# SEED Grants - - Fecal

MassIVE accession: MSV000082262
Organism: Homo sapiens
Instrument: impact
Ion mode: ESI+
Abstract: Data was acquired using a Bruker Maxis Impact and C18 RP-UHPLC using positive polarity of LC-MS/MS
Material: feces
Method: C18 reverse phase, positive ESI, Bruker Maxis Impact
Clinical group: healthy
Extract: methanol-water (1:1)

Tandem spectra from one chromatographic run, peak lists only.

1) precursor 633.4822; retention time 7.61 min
[633.4819,100]
[631.4641,3]
[591.4050,1]

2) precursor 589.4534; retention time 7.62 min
[589.4537,100]
[587.4373,3]
[547.3734,1]

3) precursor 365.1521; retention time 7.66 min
[365.1531,100]
[362.7480,27]
[207.0648,21]
[277.1074,14]
[251.0888,13]
[362.2483,8]
[363.2566,7]
[243.1100,6]
[225.0727,6]
[163.0344,5]
[98.9801,5]
[183.0839,5]
[163.0822,5]
[121.1075,5]
[161.0671,5]
[181.0507,5]
[321.1326,5]

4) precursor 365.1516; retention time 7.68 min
[365.1515,100]
[362.7484,10]
[243.1082,8]
[251.0870,7]
[163.0415,6]
[207.0650,6]

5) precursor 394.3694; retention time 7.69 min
[89.0640,100]
[195.1305,66]
[133.0915,65]
[391.7642,33]
[151.1020,30]
[303.1971,24]
[134.0969,19]
[85.1034,17]
[177.1194,15]
[196.1360,11]
[251.0929,11]
[392.2711,10]
[337.1191,10]
[285.1839,9]

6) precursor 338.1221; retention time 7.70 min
[338.1219,100]
[251.0924,24]
[207.0624,20]
[227.1123,17]
[177.0126,15]
[277.1125,14]
[321.1377,14]
[336.2393,13]
[318.2258,12]

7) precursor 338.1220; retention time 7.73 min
[338.1232,100]
[177.0138,45]
[98.9800,44]
[159.0023,28]
[159.1235,23]
[116.9889,21]
[147.1243,12]

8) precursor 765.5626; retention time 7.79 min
[765.5621,100]
[451.2824,2]
[337.1190,2]
[763.5422,1]
[763.4944,1]
[762.5272,1]
[355.2967,1]
[449.2672,1]
[452.2881,1]

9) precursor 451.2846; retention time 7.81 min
[451.2840,100]
[205.1668,13]
[435.3456,11]
[395.2192,11]
[449.3451,9]
[448.3269,8]
[229.1685,7]
[233.1628,7]
[133.0911,6]
[449.2792,6]
[449.3085,6]
[215.1513,4]
[187.1560,3]
[396.2183,3]
[448.2876,3]
[163.1174,3]
[239.1580,2]
[425.3566,2]
[89.0629,2]
[337.1129,2]
[436.3459,2]
[321.1378,2]
[175.1170,2]
[247.1792,2]
[151.1029,2]

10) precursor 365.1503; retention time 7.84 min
[365.1494,100]
[243.1109,4]
[363.2312,3]
[105.0357,3]
[363.1888,3]
[163.0870,3]

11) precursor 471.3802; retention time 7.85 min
[471.3825,100]
[307.1222,13]
[251.0569,12]
[363.1874,10]
[453.3539,7]
[469.3629,3]
[425.3565,3]
[383.3484,2]
[454.3578,2]
[229.1709,1]
[419.2507,1]
[426.3546,1]
[147.1248,1]
[413.3387,1]
[135.1220,1]
[384.3531,1]
[261.1143,1]
[468.3229,1]
[308.1241,1]
[469.3113,1]
[455.3624,1]
[364.1874,1]
[143.0726,1]
[145.1076,1]

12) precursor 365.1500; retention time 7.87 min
[365.1495,100]
[243.1064,7]
[177.0252,6]
[159.0164,4]
[105.0365,3]

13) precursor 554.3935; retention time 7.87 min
[554.3934,100]
[551.3819,3]
[551.8851,2]
[552.3824,2]
[133.0896,1]
[89.0605,1]
[117.0960,1]
[447.3105,1]
[85.1050,1]
[552.8760,1]

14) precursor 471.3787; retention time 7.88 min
[471.3823,100]
[307.1212,13]
[251.0561,13]
[363.1861,12]
[453.3514,7]
[454.3553,4]
[383.3435,3]
[469.3701,2]
[425.3609,2]
[419.2488,2]
[364.1889,2]
[384.3524,1]
[469.3283,1]
[468.3116,1]
[407.3412,1]
[426.3553,1]
[252.0608,1]
[147.1238,1]
[455.3505,1]
[159.1221,1]
[435.3457,1]
[423.3441,1]
[353.2818,1]
[251.0201,1]
[453.2959,1]
[233.0930,1]
[308.1294,1]
[367.3131,1]

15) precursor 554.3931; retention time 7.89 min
[554.3925,100]
[551.3908,3]
[551.8826,1]
[552.3803,1]
[117.0950,1]
[133.0922,1]
[327.2161,1]
[177.1206,1]

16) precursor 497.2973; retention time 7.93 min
[497.2956,100]
[495.2750,91]
[439.2106,45]
[495.3622,39]
[383.1446,33]
[441.2311,22]
[477.3478,14]
[440.2162,10]
[327.0782,7]
[133.0909,7]
[494.3628,5]
[177.1199,5]
[442.2433,5]
[89.0624,4]
[385.1524,3]
[135.1211,3]
[365.1319,3]
[384.1428,3]
[412.3783,3]
[261.1198,2]
[271.0178,2]

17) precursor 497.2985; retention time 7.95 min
[497.2975,100]
[495.2754,85]
[439.2104,53]
[495.3609,36]
[383.1462,32]
[441.2299,29]
[494.3507,17]
[440.2117,10]
[133.0905,10]
[89.0619,8]
[384.1514,6]
[477.3519,5]
[442.2311,5]
[327.0826,4]
[177.1193,4]
[95.0883,4]
[283.1870,4]
[385.1703,3]
[261.1154,3]

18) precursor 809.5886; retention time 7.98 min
[809.5878,100]
[337.1177,9]
[495.2716,6]
[807.5630,3]
[806.5414,2]
[806.5857,2]
[449.3116,2]
[496.2781,2]
[493.3469,1]
[383.3305,1]
[805.5804,1]
[807.4271,1]
[338.1203,1]
[450.3147,1]
[477.3449,1]
[369.3148,1]
[365.1433,1]
[465.3495,1]
[805.5182,1]
[495.3633,1]
[807.0279,1]
[485.3347,1]
[808.0490,1]
[234.9558,1]
[384.3325,1]

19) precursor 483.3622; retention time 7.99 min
[483.3623,100]
[480.2811,16]
[481.3519,14]
[481.2780,8]
[95.0896,5]
[480.3612,5]
[480.3316,5]
[443.3091,5]
[411.3796,5]

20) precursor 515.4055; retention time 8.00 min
[515.4080,100]
[477.3498,17]
[513.3889,9]
[363.1888,4]
[307.1187,4]
[513.3350,3]
[478.3552,3]
[512.3762,2]
[364.1852,2]
[251.0577,2]
[479.3535,1]
[419.2521,1]
[457.3697,1]
[475.3253,1]

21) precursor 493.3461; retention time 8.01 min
[493.3445,100]
[491.3509,31]
[449.3168,22]
[439.2065,21]
[450.3231,12]
[363.1864,9]
[307.1229,6]
[440.2136,5]
[383.1483,4]
[441.2288,4]
[251.0557,4]
[327.0771,3]
[419.2471,3]
[451.3141,3]
[133.0932,2]
[308.1270,2]
[161.1385,2]
[364.1903,2]
[490.3381,2]
[283.1858,2]
[89.0629,2]

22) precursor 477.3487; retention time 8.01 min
[477.3503,100]
[307.1202,62]
[251.0553,61]
[363.1854,57]
[308.1252,12]
[364.1875,9]
[252.0597,7]
[475.3260,7]
[419.2457,5]
[423.2168,4]
[474.3383,3]
[147.1205,2]
[175.0224,2]
[133.0897,2]
[325.1301,2]
[365.1946,2]
[474.3902,2]
[309.1301,1]
[365.1463,1]
[420.2561,1]
[91.0571,1]
[381.1922,1]
[421.2437,1]
[123.0842,1]
[387.3431,1]
[475.4097,1]

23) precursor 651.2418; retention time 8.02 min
[337.1165,100]
[338.1186,19]
[649.4529,16]
[648.4844,13]
[647.4905,5]
[339.1229,3]
[519.2825,2]
[649.3655,2]
[221.1250,1]
[337.0389,1]
[195.1035,1]
[411.3776,1]
[648.3623,1]

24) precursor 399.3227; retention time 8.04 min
[399.3227,100]
[397.3100,11]
[337.1157,4]
[163.0819,4]
[397.3547,3]
[397.2520,2]

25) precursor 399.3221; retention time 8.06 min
[399.3217,100]
[397.3080,15]
[163.0818,4]
[215.0287,3]
[149.0647,2]

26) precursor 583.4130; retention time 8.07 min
[583.4141,100]
[133.0909,7]
[89.0630,4]
[581.3881,3]
[177.1187,3]
[519.2793,3]
[267.1664,2]
[580.4069,2]
[567.4677,1]
[559.3517,1]
[557.3372,1]
[221.1476,1]
[580.9116,1]
[127.1531,1]
[283.1856,1]
[581.3209,1]
[395.2185,1]
[117.0925,1]
[85.1050,1]
[517.3305,1]
[371.2384,1]
[520.2888,1]
[197.2333,1]
[558.3452,1]
[141.1714,1]
[87.0471,1]
[568.4661,1]
[577.3641,1]

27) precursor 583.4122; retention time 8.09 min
[583.4133,100]
[133.0910,3]
[89.0628,2]
[581.4104,2]
[580.4087,2]
[177.1187,1]
[519.2740,1]
[117.0967,1]
[567.4707,1]
[267.1656,1]
[134.0932,1]
[580.8956,1]
[285.2910,1]

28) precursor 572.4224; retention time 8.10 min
[569.4107,100]
[337.1161,91]
[117.0946,84]
[261.1196,84]
[175.1386,52]
[365.1504,48]
[389.2664,48]
[505.3450,35]
[569.8762,34]
[570.4203,31]
[429.2964,27]
[331.2221,24]
[569.9293,23]
[447.3078,21]
[313.2166,20]
[233.0831,18]
[563.3893,17]
[255.1649,16]
[519.2719,16]
[338.1218,15]
[487.3806,15]
[233.1857,15]
[267.1578,14]
[366.1522,14]
[506.3522,13]

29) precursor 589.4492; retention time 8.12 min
[589.4489,100]
[587.4189,10]
[519.2766,8]
[317.1855,2]
[586.4620,2]
[520.2845,2]
[586.4091,2]
[587.9290,1]
[108.0916,1]
[337.1136,1]
[555.3822,1]

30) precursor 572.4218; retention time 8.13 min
[569.4190,100]
[117.0942,78]
[337.1167,66]
[570.4221,57]
[365.1534,43]
[175.1395,42]
[261.1196,41]
[447.3047,36]
[389.2641,36]
[569.8907,29]
[505.3554,25]
[371.2567,24]
[564.4016,19]
[313.2145,19]
[487.3364,19]
[331.2220,17]
[563.3919,15]
[448.3158,13]
[506.3574,11]
[137.1020,10]
[99.0841,10]
[255.1738,9]
[275.1344,9]
[366.1465,9]

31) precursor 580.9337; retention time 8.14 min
[577.8949,100]
[577.3979,84]
[578.4016,57]
[579.4032,32]
[579.3543,26]
[389.2610,20]
[117.0963,20]
[267.1656,20]
[578.8875,19]
[447.3119,18]
[505.3500,17]
[519.2787,15]
[337.1166,14]
[563.3836,13]
[331.2229,12]
[175.1387,10]
[463.2724,10]
[232.1399,9]
[255.1652,9]
[545.3830,9]

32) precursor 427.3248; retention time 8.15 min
[425.3010,100]
[365.1447,25]
[367.2643,14]

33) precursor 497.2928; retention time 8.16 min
[497.2924,100]
[441.2256,32]
[442.2288,11]
[495.3695,9]
[385.1587,9]
[269.1437,4]
[494.3484,3]
[495.2731,3]
[386.1690,3]
[261.1173,3]
[494.5761,2]
[133.1094,2]
[443.2364,2]
[329.0917,2]
[109.1056,1]

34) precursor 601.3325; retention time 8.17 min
[601.3315,100]
[315.1080,33]
[545.2666,14]
[527.2573,12]
[259.0434,11]
[179.0738,9]
[499.2590,8]
[471.1938,7]
[599.4293,5]
[316.1115,4]
[546.2692,4]
[501.2756,4]
[528.2604,4]
[443.1955,3]
[472.1961,2]
[445.2149,2]
[500.2662,2]
[427.2012,2]
[177.0332,2]
[365.1497,1]
[180.0791,1]
[502.2752,1]
[598.4238,1]
[213.0414,1]
[489.2002,1]
[197.0851,1]
[425.1846,1]
[371.1386,1]

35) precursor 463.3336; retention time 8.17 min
[463.3343,100]
[461.3401,75]
[461.2849,8]
[460.3629,4]
[443.3742,3]
[109.1060,2]
[337.1067,2]

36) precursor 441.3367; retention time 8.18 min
[441.3343,100]
[423.3464,9]
[439.3488,6]
[425.3324,6]
[340.2913,5]
[439.3225,4]
[389.1884,4]
[137.1376,4]
[341.2938,4]
[333.1073,4]

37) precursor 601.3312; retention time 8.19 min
[601.3308,100]
[315.1077,45]
[259.0432,19]
[545.2659,18]
[527.2562,18]
[179.0744,15]
[499.2599,12]
[471.1910,11]
[316.1106,7]
[528.2600,6]
[501.2744,5]
[546.2712,5]
[443.1951,4]
[177.0349,4]
[500.2642,3]
[472.1935,2]
[599.4370,2]
[260.0468,2]
[445.2104,2]
[427.1995,2]
[371.1380,2]
[197.0859,2]
[397.1155,2]
[213.0363,2]
[241.0335,1]
[180.0776,1]
[159.0238,1]
[369.1212,1]

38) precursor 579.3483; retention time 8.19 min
[263.0041,100]
[180.9965,48]
[235.0087,41]
[244.9925,22]
[319.0694,11]
[199.0062,10]
[237.0618,10]
[219.0147,10]
[216.9985,8]
[162.9846,8]
[449.2090,8]
[393.1471,7]
[264.0089,7]
[577.4183,7]
[152.9992,6]
[375.1331,5]
[576.4014,5]
[576.4290,4]
[291.0723,4]
[337.0819,4]
[189.0014,4]
[275.0746,3]
[281.0160,3]
[576.9000,3]
[236.0104,3]
[320.0768,3]
[245.9971,3]
[181.9968,2]

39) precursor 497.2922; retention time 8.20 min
[497.2938,100]
[441.2332,28]
[495.3602,19]
[442.2321,8]
[494.5829,5]
[494.3685,5]
[495.2747,5]
[277.2241,4]
[107.0903,4]
[385.1594,4]
[165.1338,3]
[261.1201,3]
[158.9684,3]

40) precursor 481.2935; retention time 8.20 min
[481.2926,100]
[425.2286,10]
[479.3577,10]
[479.3059,5]
[478.3441,4]
[443.3266,3]
[479.4201,3]

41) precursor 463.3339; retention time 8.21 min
[463.3327,100]
[461.3389,24]
[460.3249,2]

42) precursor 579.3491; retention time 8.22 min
[263.0046,100]
[180.9959,46]
[235.0083,39]
[244.9939,22]
[319.0692,14]
[153.0003,11]
[199.0079,11]
[219.0136,9]
[216.9963,9]
[264.0084,9]
[162.9846,9]
[237.0604,8]
[449.2099,7]
[393.1453,5]
[375.1324,5]
[281.0147,4]
[577.4202,4]
[236.0127,3]
[145.0098,3]
[191.0186,3]
[293.1244,3]
[291.0726,3]
[337.0771,3]
[245.9976,3]
[576.4177,3]
[275.0782,2]
[347.1369,2]
[188.9995,2]

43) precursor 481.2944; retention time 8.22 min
[481.2921,100]
[479.3417,10]
[425.2291,7]
[479.2969,5]
[351.1600,3]
[426.2355,2]
[478.3544,2]
[344.1989,2]
[421.3268,2]
[441.2567,2]

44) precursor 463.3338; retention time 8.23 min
[463.3334,100]
[461.3374,36]
[199.0305,5]
[200.0363,3]

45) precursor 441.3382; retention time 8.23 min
[441.3343,100]
[423.3398,24]
[424.3459,15]
[439.3399,7]
[353.2952,6]
[240.9281,5]

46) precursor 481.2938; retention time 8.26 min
[481.2933,100]
[479.2776,47]
[479.3530,20]
[423.2119,19]
[425.2314,9]
[367.1537,7]
[424.2133,5]
[441.2548,3]
[478.3487,3]
[421.3246,3]

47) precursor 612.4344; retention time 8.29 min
[612.4354,100]
[609.4352,6]
[609.9265,3]
[610.4384,3]
[609.3577,2]
[337.1154,2]
[610.3761,1]
[269.1454,1]
[315.1032,1]
[431.1213,1]
[609.8688,1]
[561.2678,1]
[117.0956,1]
[609.3012,1]
[175.1377,1]
[317.1845,1]
[233.1794,1]
[259.0459,1]
[265.1325,1]
[576.3847,1]

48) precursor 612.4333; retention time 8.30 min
[612.4346,100]
[609.4267,4]
[609.9358,2]
[609.3593,2]
[610.4346,2]
[269.1443,1]
[315.1092,1]
[317.1833,1]
[561.2657,1]
[337.1200,1]
[179.0755,1]
[233.1841,1]
[331.2156,1]
[609.8676,1]
[167.0752,1]
[431.1150,1]

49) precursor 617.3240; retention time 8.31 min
[617.3262,100]
[613.9406,33]
[614.4460,28]
[269.1447,24]
[315.1067,23]
[615.4598,20]
[540.0219,17]
[561.2602,15]
[259.0430,10]
[389.1855,10]
[613.4383,10]
[179.0728,8]
[317.1818,7]
[331.1035,7]
[543.2510,7]
[478.0046,7]
[558.0309,6]
[275.0389,6]
[487.1858,6]
[333.1169,5]
[270.1478,5]
[476.0074,4]
[562.2736,4]
[393.9829,4]
[316.1113,4]
[177.0354,3]
[195.0742,3]
[337.1171,3]

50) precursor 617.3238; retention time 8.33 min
[617.3245,100]
[613.9392,33]
[315.1073,32]
[269.1435,23]
[614.4451,23]
[259.0423,16]
[615.4452,15]
[540.0254,14]
[389.1819,12]
[179.0719,10]
[561.2571,10]
[543.2516,9]
[331.1033,9]
[613.4407,8]
[317.1798,6]
[478.0052,6]
[275.0370,6]
[515.2576,5]
[558.0347,5]
[337.1173,5]
[487.1869,4]
[562.2580,4]
[270.1491,4]
[333.1159,4]
[195.0643,3]
[614.9375,3]
[167.0732,3]
[316.1086,3]

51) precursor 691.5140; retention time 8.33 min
[691.5169,100]
[689.4641,5]
[337.1141,3]
[688.4471,2]
[689.4038,1]
[688.4106,1]
[688.9512,1]
[365.1526,1]
[689.9419,1]
[375.3025,1]
[227.1351,1]
